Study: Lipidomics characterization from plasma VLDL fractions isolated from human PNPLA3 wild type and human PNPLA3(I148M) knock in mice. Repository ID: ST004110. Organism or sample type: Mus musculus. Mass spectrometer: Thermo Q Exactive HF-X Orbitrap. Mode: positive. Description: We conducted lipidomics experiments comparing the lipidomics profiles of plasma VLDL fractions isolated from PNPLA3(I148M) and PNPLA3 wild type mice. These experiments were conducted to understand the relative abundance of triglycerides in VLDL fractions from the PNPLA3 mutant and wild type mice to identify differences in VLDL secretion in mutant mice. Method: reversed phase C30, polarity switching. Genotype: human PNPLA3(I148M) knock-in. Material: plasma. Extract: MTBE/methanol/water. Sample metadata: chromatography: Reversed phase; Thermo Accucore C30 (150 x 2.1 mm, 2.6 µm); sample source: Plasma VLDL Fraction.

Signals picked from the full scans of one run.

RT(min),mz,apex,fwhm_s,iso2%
20.87,773.6889,9.8e5,306,-
20.90,972.8012,1.7e6,5,-
20.91,948.8026,1.2e7,7,-
20.91,700.6313,1.0e6,7,-
20.91,953.7585,9.4e5,6,-
20.91,1019.8417,7.9e5,6,-
20.94,922.7871,4.7e7,5,-
20.94,927.7423,4.3e6,6,-
20.94,993.8248,3.1e6,5,36
20.94,943.7201,5.4e5,4,-
20.95,910.7870,7.0e5,12,-
20.95,815.7830,5.4e5,5,-
20.95,808.7401,5.3e5,8,-
20.98,896.7714,1.0e7,5,-
20.98,886.7869,3.0e6,7,22
20.98,974.8178,2.8e6,7,30
20.98,901.7265,1.1e6,6,-
20.98,967.8076,7.4e5,5,-
21.01,860.7712,6.7e6,5,19
21.01,865.7270,8.8e5,5,25
21.01,369.3515,6.6e5,6,-
21.01,679.5756,5.5e5,18,-
21.03,851.6797,9.5e5,7,-
21.07,929.7573,1.6e6,8,21
21.07,912.8020,6.9e5,7,-
21.07,953.7574,6.6e5,6,-
21.09,924.8023,1.5e7,9,-
21.09,996.8435,7.5e5,8,-
21.10,898.7869,2.9e7,6,-
21.10,903.7421,2.7e6,5,-
21.10,969.8245,2.1e6,6,-
21.15,872.7713,8.7e6,5,-
21.15,950.8161,4.4e6,15,25
21.15,747.5236,6.6e5,53,-
21.16,900.8365,2.1e7,3,20
21.16,834.7540,1.8e7,6,18
21.16,570.5471,5.4e6,5,-
21.16,207.4450,3.2e6,6,-
21.16,856.8093,2.0e6,5,-
21.16,882.8258,1.7e6,6,-
